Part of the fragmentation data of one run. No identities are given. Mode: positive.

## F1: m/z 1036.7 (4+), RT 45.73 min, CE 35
#m/z,RA
959.6,47
1018.1,49
1018.7,41
1201.8,53
1203.0,55
1260.5,39
1333.2,32
1335.5,100
1336.4,51
1438.3,31

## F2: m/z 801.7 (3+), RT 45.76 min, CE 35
#m/z,RA
723.9,15
758.4,17
782.9,23
904.0,19
919.9,15
920.9,12
939.6,13
968.1,14
1041.7,13
1115.2,100

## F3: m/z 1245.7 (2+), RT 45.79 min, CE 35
#m/z,RA
755.6,5
967.5,5
968.7,3
1066.8,13
1075.9,100
1132.2,7
1227.7,6
1308.7,4
1639.9,8
1753.0,3

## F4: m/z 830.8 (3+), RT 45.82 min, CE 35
#m/z,RA
812.4,77
813.2,27
955.5,35
961.1,24
991.3,69
1017.7,100
1047.9,49
1075.6,82
1076.2,46
1104.2,28

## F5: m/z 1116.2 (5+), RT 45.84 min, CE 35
#m/z,RA
1099.6,88
1103.2,90
1104.0,58
1160.0,100
1200.8,49
1213.3,62
1229.2,64
1286.1,54
1422.2,46
1495.8,62

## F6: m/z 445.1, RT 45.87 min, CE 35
#m/z,RA
341.1,30
358.5,6
385.4,4
399.1,4
409.0,9
417.2,5
425.1,5
427.0,48
428.5,28
429.2,100

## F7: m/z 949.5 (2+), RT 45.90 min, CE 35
#m/z,RA
754.4,9
772.4,23
867.4,14
885.6,43
886.5,12
1013.6,100
1014.6,19
1126.7,37
1127.8,9
1239.8,14

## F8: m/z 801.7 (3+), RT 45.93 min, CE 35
#m/z,RA
469.4,18
547.9,11
723.9,11
904.2,16
939.6,12
959.4,9
968.1,27
1041.9,18
1106.6,16
1115.3,100

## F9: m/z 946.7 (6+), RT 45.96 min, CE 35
#m/z,RA
916.8,54
919.1,70
925.3,46
926.8,57
928.8,100
1008.6,54
1030.2,51
1057.3,72
1106.0,52
1139.1,69

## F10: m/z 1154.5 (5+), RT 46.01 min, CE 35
#m/z,RA
1108.5,46
1110.0,68
1111.0,44
1116.5,34
1118.9,34
1130.1,69
1136.5,100
1137.6,60
1278.6,72
1296.9,36

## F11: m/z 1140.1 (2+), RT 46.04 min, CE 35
#m/z,RA
710.6,32
1074.9,49
1084.0,35
1113.7,63
1117.6,29
1118.5,53
1122.5,99
1123.4,100
1126.4,42
1391.7,27

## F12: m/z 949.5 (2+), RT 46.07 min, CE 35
#m/z,RA
659.3,9
772.4,25
867.4,11
885.4,56
886.5,9
1013.7,100
1014.7,22
1126.7,41
1127.8,11
1239.7,14

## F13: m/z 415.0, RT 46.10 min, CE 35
#m/z,RA
301.0,2
327.0,100
344.6,14
368.9,2
371.0,2
373.9,1
379.1,1
396.2,7
397.1,13
399.2,4

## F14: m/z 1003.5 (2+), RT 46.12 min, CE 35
#m/z,RA
885.5,82
940.8,60
958.6,71
981.7,55
1048.6,100
1049.7,69
1234.7,89
1381.9,95
1382.8,59
1509.7,84

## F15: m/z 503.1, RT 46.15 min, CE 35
#m/z,RA
221.2,9
281.1,100
298.8,5
341.1,10
389.1,4
415.1,29
444.1,5
459.2,5
484.4,10
485.1,26

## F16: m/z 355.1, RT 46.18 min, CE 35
#m/z,RA
267.0,100
268.9,2
284.9,17
336.9,4
339.1,4

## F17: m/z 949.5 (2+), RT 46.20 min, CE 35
#m/z,RA
754.4,14
772.4,25
867.5,11
885.5,54
921.6,10
1013.7,100
1014.7,24
1126.8,39
1127.9,12
1239.7,14

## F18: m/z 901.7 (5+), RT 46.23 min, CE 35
#m/z,RA
858.0,23
858.8,23
870.5,20
878.0,21
879.1,18
883.3,48
884.0,25
980.1,18
1062.2,25
1090.2,100

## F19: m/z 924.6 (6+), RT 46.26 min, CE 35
#m/z,RA
780.6,90
894.3,51
901.0,50
906.1,54
907.0,100
908.3,67
951.7,61
954.2,49
1139.4,89
1197.3,65

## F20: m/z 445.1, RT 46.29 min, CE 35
#m/z,RA
341.2,16
386.1,4
399.2,3
400.5,2
401.3,4
403.8,4
409.1,2
427.0,37
429.1,100
444.8,4

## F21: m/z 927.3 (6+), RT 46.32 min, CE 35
#m/z,RA
758.6,46
882.3,41
896.8,44
900.3,37
903.9,70
957.6,44
1129.6,38
1157.8,48
1196.8,39
1201.3,100

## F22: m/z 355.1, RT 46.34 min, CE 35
#m/z,RA
267.0,100
269.1,1
285.0,16
336.4,1
337.1,3
339.1,4

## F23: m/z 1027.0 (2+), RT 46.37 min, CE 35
#m/z,RA
704.3,19
908.9,56
944.5,100
1005.5,32
1007.4,49
1008.9,52
1009.8,29
1233.4,25
1304.5,66
1547.7,31

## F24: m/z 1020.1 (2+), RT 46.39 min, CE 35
#m/z,RA
489.4,48
602.4,57
701.5,42
830.7,46
995.5,46
1002.6,41
1044.7,73
1355.9,100
1469.9,42
1550.8,41

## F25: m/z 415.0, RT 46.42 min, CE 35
#m/z,RA
321.3,1
327.0,100
344.9,9
368.8,1
374.3,1
386.2,2
396.3,4
397.1,16
399.1,3
414.6,2

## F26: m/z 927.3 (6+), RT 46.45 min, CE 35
#m/z,RA
758.5,44
882.4,33
900.4,50
903.8,66
968.2,33
972.9,31
1138.3,50
1158.0,64
1196.9,37
1201.4,100

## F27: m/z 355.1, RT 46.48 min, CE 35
#m/z,RA
267.0,100
269.1,2
284.9,15
337.0,5
339.2,4

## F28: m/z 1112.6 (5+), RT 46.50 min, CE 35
#m/z,RA
951.4,46
958.9,40
1045.8,42
1053.0,51
1171.5,58
1196.5,60
1201.7,65
1225.1,100
1253.2,37
1344.0,39

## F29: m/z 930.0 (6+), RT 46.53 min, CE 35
#m/z,RA
758.5,100
882.2,37
903.5,46
907.0,40
961.0,42
1110.7,35
1133.6,50
1201.0,55
1205.3,82
1296.8,35

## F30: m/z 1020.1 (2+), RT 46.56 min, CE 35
#m/z,RA
602.5,66
701.5,52
830.6,49
849.9,44
995.4,44
1002.1,35
1044.7,100
1355.9,90
1437.5,40
1469.9,40

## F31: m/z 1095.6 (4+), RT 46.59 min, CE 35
#m/z,RA
495.3,14
1123.2,9
1162.4,10
1258.4,9
1290.2,11
1296.2,85
1350.5,40
1387.2,19
1393.3,100
1412.0,11

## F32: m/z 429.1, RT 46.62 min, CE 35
#m/z,RA
208.9,1
318.9,4
341.0,100
357.3,2
357.9,2
358.7,9
385.2,2
387.9,1
410.5,7
411.3,4

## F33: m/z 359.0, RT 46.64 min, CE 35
#m/z,RA
268.1,8
269.1,15
270.1,18
271.0,7
313.2,4
318.0,4
327.1,11
341.0,100
342.3,4
358.9,4

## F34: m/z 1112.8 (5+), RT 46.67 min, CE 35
#m/z,RA
932.8,32
959.5,31
1008.8,30
1053.2,41
1171.8,32
1196.3,48
1201.6,67
1225.1,100
1281.8,54
1343.9,46

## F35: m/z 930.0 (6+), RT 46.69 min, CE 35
#m/z,RA
758.6,87
903.9,41
907.3,89
960.9,100
998.6,49
1133.7,67
1144.7,42
1200.8,72
1205.4,82
1220.6,42

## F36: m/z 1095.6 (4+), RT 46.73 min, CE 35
#m/z,RA
495.5,11
995.5,15
1020.1,10
1074.8,11
1077.9,16
1080.1,12
1123.1,13
1296.0,61
1350.3,34
1393.1,100

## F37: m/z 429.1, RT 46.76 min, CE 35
#m/z,RA
318.9,6
325.0,1
341.0,100
357.3,1
358.2,4
358.8,7
387.9,1
410.3,3
411.1,6
412.1,1

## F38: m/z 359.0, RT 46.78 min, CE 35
#m/z,RA
268.1,8
269.1,17
270.0,25
271.1,10
286.7,6
313.1,5
317.8,9
327.0,12
340.9,100
359.0,7

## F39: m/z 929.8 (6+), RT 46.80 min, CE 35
#m/z,RA
758.6,84
906.9,40
907.5,39
911.6,50
960.9,100
1138.2,38
1139.0,39
1144.3,37
1200.9,73
1205.4,72

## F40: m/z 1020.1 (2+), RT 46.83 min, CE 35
#m/z,RA
602.6,68
701.6,55
943.7,39
985.1,34
1001.6,100
1002.5,100
1044.7,87
1356.0,73
1437.7,45
1469.9,38

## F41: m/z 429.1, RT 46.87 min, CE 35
#m/z,RA
209.0,1
318.9,6
335.0,1
341.0,100
357.7,1
358.6,12
385.2,1
388.0,2
410.4,4
411.1,7

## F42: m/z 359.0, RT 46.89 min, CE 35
#m/z,RA
268.1,7
269.1,17
270.0,25
271.0,11
287.0,5
288.0,4
312.9,6
327.0,10
341.0,100
342.1,5

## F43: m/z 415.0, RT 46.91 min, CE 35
#m/z,RA
300.9,3
321.2,3
327.0,100
344.8,12
356.0,2
379.1,2
387.1,2
396.3,7
397.2,9
399.1,6

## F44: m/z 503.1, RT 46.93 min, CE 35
#m/z,RA
221.3,5
265.1,4
281.1,100
298.9,7
341.1,11
408.9,4
415.2,24
483.0,5
484.4,10
485.2,21

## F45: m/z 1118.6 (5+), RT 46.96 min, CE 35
#m/z,RA
836.7,44
1011.0,100
1038.5,45
1053.4,60
1059.3,45
1101.1,49
1171.2,51
1224.8,61
1254.1,44
1282.0,45

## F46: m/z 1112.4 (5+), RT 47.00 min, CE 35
#m/z,RA
959.0,79
1053.2,100
1171.5,61
1201.5,75
1202.3,37
1224.9,95
1225.5,54
1253.3,39
1343.5,48
1437.8,64

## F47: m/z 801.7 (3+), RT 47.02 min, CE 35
#m/z,RA
469.5,15
547.9,11
724.0,11
784.1,14
904.0,12
939.7,12
968.3,36
1041.8,13
1106.5,9
1115.4,100

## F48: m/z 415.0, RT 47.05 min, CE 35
#m/z,RA
301.0,1
321.0,2
327.0,100
344.7,12
370.9,2
374.0,1
379.1,2
396.3,6
397.1,12
399.1,5

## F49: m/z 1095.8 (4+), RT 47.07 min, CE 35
#m/z,RA
1020.5,16
1032.4,12
1077.8,24
1215.6,12
1258.5,17
1278.8,14
1296.2,55
1350.4,44
1351.2,14
1393.2,100

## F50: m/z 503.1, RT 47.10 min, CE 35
#m/z,RA
221.1,9
265.0,5
281.1,100
298.6,11
341.1,13
409.2,4
415.1,36
458.6,4
484.2,10
485.1,24

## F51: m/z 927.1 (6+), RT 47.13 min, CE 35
#m/z,RA
758.6,35
779.9,32
858.6,41
904.0,46
943.8,32
1110.6,41
1138.4,55
1144.3,47
1179.5,41
1201.3,100

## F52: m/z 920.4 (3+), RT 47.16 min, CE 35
#m/z,RA
489.3,18
673.6,19
903.1,21
1035.0,47
1100.6,48
1136.3,88
1192.7,100
1228.2,93
1269.7,28
1278.7,35

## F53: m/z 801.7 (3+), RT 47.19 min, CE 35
#m/z,RA
469.4,18
724.0,11
784.1,12
789.9,9
939.6,13
968.1,18
968.8,14
1041.6,14
1106.4,12
1115.3,100

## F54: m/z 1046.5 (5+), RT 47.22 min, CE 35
#m/z,RA
936.0,63
1014.2,86
1025.1,64
1028.8,100
1032.2,74
1164.7,82
1165.5,60
1186.6,65
1208.7,86
1270.3,59

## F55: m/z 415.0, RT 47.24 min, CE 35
#m/z,RA
321.0,2
327.0,100
344.3,5
345.0,10
355.1,2
373.2,1
395.1,2
396.3,7
397.1,10
399.2,4

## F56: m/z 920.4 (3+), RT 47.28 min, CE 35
#m/z,RA
900.3,34
903.0,28
1035.0,40
1100.5,51
1136.1,86
1192.7,100
1228.3,87
1250.4,23
1269.5,26
1278.8,32

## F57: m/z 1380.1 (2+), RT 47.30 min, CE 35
#m/z,RA
831.6,38
960.7,51
1201.7,67
1302.8,45
1362.5,75
1490.9,100
1492.0,48
1637.9,51
1739.0,54
1739.7,47

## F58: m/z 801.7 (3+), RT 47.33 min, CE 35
#m/z,RA
469.3,30
724.1,26
783.5,16
903.9,19
939.6,11
968.1,39
1041.8,20
1115.2,100
1115.8,47
1196.8,12

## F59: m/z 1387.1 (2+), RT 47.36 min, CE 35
#m/z,RA
960.9,49
1202.0,70
1235.5,46
1343.2,75
1369.2,100
1472.6,89
1638.0,84
1738.8,84
1925.4,47
1942.9,49

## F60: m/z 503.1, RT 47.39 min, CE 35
#m/z,RA
221.2,6
265.1,6
281.0,100
298.1,4
298.9,6
340.9,10
415.1,33
466.8,5
484.2,9
485.2,13

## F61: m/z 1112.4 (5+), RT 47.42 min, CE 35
#m/z,RA
932.7,21
951.3,21
953.2,25
959.3,40
1065.4,19
1171.9,20
1196.7,24
1201.7,38
1225.0,100
1343.9,37

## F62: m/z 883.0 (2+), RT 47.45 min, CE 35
#m/z,RA
355.2,3
579.3,9
678.3,40
686.9,3
771.1,12
864.8,4
865.7,4
1087.7,100
1088.8,7
1186.7,11

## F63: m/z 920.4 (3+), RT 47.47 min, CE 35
#m/z,RA
489.5,32
673.4,28
899.1,57
902.7,42
1035.2,29
1100.5,26
1136.3,67
1192.6,73
1193.3,31
1228.2,100

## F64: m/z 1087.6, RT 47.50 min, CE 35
#m/z,RA
481.3,9
560.5,7
599.5,6
710.4,6
727.7,20
728.6,100
840.6,9
941.6,7
1043.5,7
1069.8,18

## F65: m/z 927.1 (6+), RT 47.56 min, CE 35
#m/z,RA
780.3,42
858.8,44
903.8,58
957.8,42
968.5,49
1110.6,44
1129.6,36
1179.6,44
1196.9,41
1201.3,100

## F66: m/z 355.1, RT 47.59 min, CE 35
#m/z,RA
267.0,100
269.0,1
284.9,15
337.1,3
339.2,5

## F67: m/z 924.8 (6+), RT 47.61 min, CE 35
#m/z,RA
780.2,43
871.2,45
874.9,47
882.8,46
968.7,100
1013.5,47
1091.8,59
1138.9,50
1170.6,93
1197.1,47

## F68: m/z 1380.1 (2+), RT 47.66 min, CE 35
#m/z,RA
960.8,83
1202.1,80
1354.2,66
1357.0,97
1363.2,75
1490.9,100
1638.2,83
1739.2,83
1924.9,55
1961.6,59

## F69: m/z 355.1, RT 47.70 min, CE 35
#m/z,RA
267.0,100
269.0,2
285.0,18
337.1,4
339.0,6

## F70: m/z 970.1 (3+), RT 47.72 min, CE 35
#m/z,RA
709.3,22
741.9,52
875.6,100
911.1,46
933.4,21
946.7,20
952.7,20
1141.6,31
1159.6,55
1426.8,63

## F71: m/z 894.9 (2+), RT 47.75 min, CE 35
#m/z,RA
435.4,88
810.5,60
866.4,59
877.4,79
923.5,56
979.4,49
1187.8,73
1354.6,78
1472.8,55
1517.7,100

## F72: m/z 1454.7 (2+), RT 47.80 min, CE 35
#m/z,RA
907.8,12
1141.2,9
1141.9,13
1354.8,21
1395.7,18
1426.8,19
1482.7,15
1749.9,100
1820.8,20
1822.0,9

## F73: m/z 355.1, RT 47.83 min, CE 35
#m/z,RA
267.0,100
269.0,2
284.4,3
285.1,12
337.2,4
339.2,4

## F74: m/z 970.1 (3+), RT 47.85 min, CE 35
#m/z,RA
742.1,100
875.5,78
911.0,29
925.8,26
951.8,20
952.7,20
954.7,20
1159.7,52
1426.8,44
1482.7,22

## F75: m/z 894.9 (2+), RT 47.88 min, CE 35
#m/z,RA
435.3,70
810.5,51
866.4,53
877.7,46
923.5,63
1187.7,90
1354.7,79
1472.8,59
1500.8,54
1517.6,100

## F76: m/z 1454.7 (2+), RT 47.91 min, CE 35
#m/z,RA
907.7,18
1043.5,12
1141.8,13
1393.4,22
1436.7,11
1513.9,14
1645.5,13
1749.9,100
1820.9,19
1983.7,21

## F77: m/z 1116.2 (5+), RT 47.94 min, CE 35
#m/z,RA
943.5,51
1056.5,36
1094.4,30
1097.7,33
1100.1,100
1103.4,92
1221.0,45
1224.3,33
1229.2,46
1296.9,36

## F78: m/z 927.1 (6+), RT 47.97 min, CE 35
#m/z,RA
780.2,44
882.3,38
900.5,42
904.2,41
968.6,36
1138.7,42
1157.8,41
1179.7,37
1197.0,51
1201.4,100

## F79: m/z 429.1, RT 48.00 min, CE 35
#m/z,RA
209.0,2
318.9,5
341.0,100
357.9,3
358.7,11
410.4,4
411.2,5

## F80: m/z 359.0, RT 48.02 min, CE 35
#m/z,RA
268.0,5
269.0,15
270.0,27
270.9,4
288.0,3
327.0,11
339.3,3
341.1,100
342.2,5
359.0,4

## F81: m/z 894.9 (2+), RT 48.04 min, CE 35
#m/z,RA
435.5,48
810.5,38
866.6,46
867.6,32
876.7,47
877.6,59
1187.7,43
1354.6,48
1517.7,100
1518.9,31

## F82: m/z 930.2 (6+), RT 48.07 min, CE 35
#m/z,RA
758.3,65
858.5,47
903.9,48
907.2,50
911.7,100
961.0,58
1133.6,80
1144.3,69
1201.1,65
1205.5,77

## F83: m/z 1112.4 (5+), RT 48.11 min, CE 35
#m/z,RA
951.4,44
959.0,62
1053.2,63
1196.4,66
1201.6,68
1225.1,100
1253.7,45
1281.8,48
1343.6,50
1438.3,65

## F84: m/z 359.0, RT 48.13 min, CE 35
#m/z,RA
268.0,6
269.0,22
270.1,25
271.0,9
289.1,4
317.7,4
318.3,5
327.1,9
341.0,100
342.1,5

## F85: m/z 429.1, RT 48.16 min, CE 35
#m/z,RA
318.9,6
341.0,100
357.5,2
358.6,10
410.6,5
411.3,4

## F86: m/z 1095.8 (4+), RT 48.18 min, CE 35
#m/z,RA
1078.5,15
1123.5,14
1209.6,15
1296.3,100
1344.6,18
1345.4,15
1350.6,70
1392.9,45
1393.7,46
1412.5,19

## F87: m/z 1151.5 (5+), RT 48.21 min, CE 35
#m/z,RA
1015.6,15
1032.1,14
1106.8,15
1107.9,25
1125.0,14
1133.2,16
1202.0,48
1274.8,100
1293.5,25
1431.5,43

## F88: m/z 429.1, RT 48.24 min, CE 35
#m/z,RA
209.0,2
319.0,5
341.1,100
357.7,4
358.7,10
387.9,1
410.4,2
411.1,6
412.1,1

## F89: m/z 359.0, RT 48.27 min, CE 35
#m/z,RA
268.1,5
269.0,16
270.0,23
271.1,10
288.1,4
318.1,5
339.1,4
341.0,100
342.1,7
359.0,4

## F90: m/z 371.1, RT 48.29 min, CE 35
#m/z,RA
129.1,4
147.0,5
259.0,4
282.1,3
283.2,2
311.1,2
329.9,5
352.5,6
353.1,26
355.1,100

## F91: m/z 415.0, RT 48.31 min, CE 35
#m/z,RA
301.0,2
321.0,1
327.1,100
344.7,9
369.1,2
371.0,3
374.1,1
396.2,7
397.1,10
399.1,3

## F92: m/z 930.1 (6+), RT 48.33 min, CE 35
#m/z,RA
758.6,91
907.2,70
909.7,92
911.7,100
912.8,88
915.6,73
1133.6,71
1138.4,61
1145.0,76
1205.5,76

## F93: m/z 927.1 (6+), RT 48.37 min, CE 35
#m/z,RA
758.5,29
780.3,33
858.5,27
903.6,26
904.2,38
1001.2,24
1129.7,63
1144.6,25
1196.9,27
1201.4,100

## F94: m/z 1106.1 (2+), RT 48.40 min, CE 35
#m/z,RA
404.3,16
928.6,100
929.6,11
1091.6,34
1265.7,25
1283.6,66
1353.7,14
1440.8,24
1607.7,20
1807.8,22

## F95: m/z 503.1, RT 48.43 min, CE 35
#m/z,RA
221.2,10
281.1,100
298.7,9
341.0,12
415.1,29
444.0,4
467.1,5
483.1,4
484.5,9
485.1,19

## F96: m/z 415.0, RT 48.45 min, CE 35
#m/z,RA
301.1,1
321.1,2
327.0,100
344.1,4
344.9,8
371.4,2
379.2,2
396.3,5
397.1,11
399.0,2

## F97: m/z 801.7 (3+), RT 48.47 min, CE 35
#m/z,RA
469.4,19
723.9,19
733.1,13
765.9,13
783.4,36
939.7,25
968.1,31
1041.8,21
1106.4,13
1115.4,100

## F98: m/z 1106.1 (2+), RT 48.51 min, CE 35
#m/z,RA
604.6,14
928.6,100
1091.7,29
1238.6,13
1265.6,25
1283.6,59
1353.8,12
1440.8,25
1607.8,21
1807.8,22

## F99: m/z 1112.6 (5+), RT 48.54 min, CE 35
#m/z,RA
1053.2,47
1196.3,44
1201.9,39
1220.7,28
1225.0,100
1253.5,34
1282.1,45
1335.0,32
1343.8,33
1438.5,30

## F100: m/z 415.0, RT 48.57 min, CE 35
#m/z,RA
301.1,2
321.1,2
327.0,100
344.4,4
345.0,9
371.0,2
395.2,3
396.5,9
397.1,10
399.2,4

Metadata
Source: Homo sapiens
Instrument: Thermo LTQ XL
Sample: treatment: exercise on treadmill; method: gel loaded with 2ug_Protein; material: sweat; fraction: gel slice G; chromatography: Reversed phase; Easy-Spray PepMap 50µm x 150µm, 100Å, 2µm
Study: The in-gel proteomic characterization of exercise-induced sweat - (part III)
Accession: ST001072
